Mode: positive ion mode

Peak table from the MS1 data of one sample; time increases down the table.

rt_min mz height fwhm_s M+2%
12.52 839.439 2.4e1 7 -
12.52 128.953 1.7e1 13 -
12.52 101.077 1.5e1 11 -
12.52 186.965 2.7e1 6 -
12.53 544.308 3.4e1 6 -
12.53 263.228 2.7e1 6 -
12.54 165.984 1.5e1 5 -
12.55 544.301 3.0e1 5 -
12.55 113.022 1.7e1 6 -
12.56 141.001 3.0e1 6 -
12.57 158.961 3.6e1 18 -
12.57 130.013 1.7e1 3 -
12.57 433.214 2.3e1 6 -
12.58 149.024 4.6e1 7 -
12.58 113.969 3.4e1 5 -
12.58 115.971 2.4e1 4 -
12.59 301.131 2.5e1 7 -
12.60 839.421 2.3e1 6 -
12.60 340.339 2.3e1 5 -
12.61 165.991 2.0e1 5 -
12.62 143.963 4.2e1 16 -
12.63 111.523 3.0e1 4 -
12.63 184.983 4.4e1 10 -
12.63 340.346 2.5e1 4 -
12.63 241.876 1.6e1 6 -
12.65 111.524 3.3e1 23 -
12.65 140.997 3.1e1 12 -
12.65 113.966 2.6e1 8 -
12.66 128.956 1.5e1 6 -
12.68 141.990 2.6e1 6 -
12.69 113.019 2.3e1 28 -
12.69 243.878 1.8e1 6 -
12.72 143.966 3.5e1 7 -
12.73 415.201 1.7e1 7 -
12.74 110.021 2.7e1 19 -
12.74 115.968 2.8e1 16 -
12.74 588.329 1.7e1 9 -
12.78 128.955 1.8e1 5 -
12.79 182.961 3.3e1 5 -
12.79 839.417 2.7e1 4 -
12.79 340.340 3.7e1 6 -
12.79 335.245 3.7e1 7 -
12.79 529.213 1.8e1 9 -
12.80 140.993 2.2e1 2 -
12.81 243.881 1.5e1 4 -
12.82 186.969 3.1e1 6 -
12.83 115.969 2.6e1 10 -
12.84 145.956 2.1e1 2 -
12.85 338.254 3.4e1 3 -
12.85 223.983 1.8e1 9 -
12.85 471.217 3.4e1 7 -
12.85 113.969 2.4e1 21 -
12.87 158.963 3.6e1 6 -
12.87 158.004 2.2e1 4 -
12.88 509.256 5.7e1 7 -
12.88 338.259 5.0e1 2 -
12.88 531.236 4.5e1 7 -
12.88 143.963 4.4e1 9 -
12.89 340.346 3.8e1 5 -
12.89 113.018 2.4e1 12 -
12.90 473.240 2.9e1 12 -
12.90 565.164 2.5e1 6 -
12.90 186.977 3.0e1 6 -
12.90 145.959 1.9e1 7 -
12.90 563.168 1.6e1 3 -
12.92 182.967 2.8e1 6 -
12.92 110.024 1.8e1 6 -
12.92 165.985 1.6e1 7 -
12.93 489.228 2.9e1 5 -
12.93 154.969 1.5e1 6 -
12.96 141.981 3.9e1 3 -
12.96 748.384 2.2e1 3 -
12.96 580.278 2.0e1 8 -
12.97 340.340 5.1e1 3 -
12.98 545.341 7.5e1 5 -
12.98 742.414 3.8e1 4 -
12.98 466.687 3.4e1 4 -
12.99 545.351 7.4e1 4 -
12.99 465.698 5.9e1 5 -
13.00 891.479 5.2e1 4 -
13.00 749.386 1.8e1 4 -
13.01 335.243 6.2e1 14 -
13.01 550.384 4.8e1 8 -
13.01 660.318 3.8e1 7 -
13.01 113.022 2.3e1 5 -
13.01 589.321 1.5e1 4 -
13.01 509.255 4.1e1 3 -
13.01 588.325 3.9e1 7 -
13.01 101.075 2.2e1 4 -
13.01 901.925 2.2e1 4 -
13.01 241.876 2.2e1 3 -
13.02 747.371 6.4e1 6 -
13.02 693.409 4.5e1 13 -
13.02 271.075 3.2e1 5 -
13.02 898.444 2.4e1 7 -
13.02 855.441 2.0e1 10 -
13.04 659.316 7.9e1 9 -
13.04 158.965 2.5e1 6 -
13.04 303.671 1.6e1 5 -
13.06 466.191 6.5e1 11 -
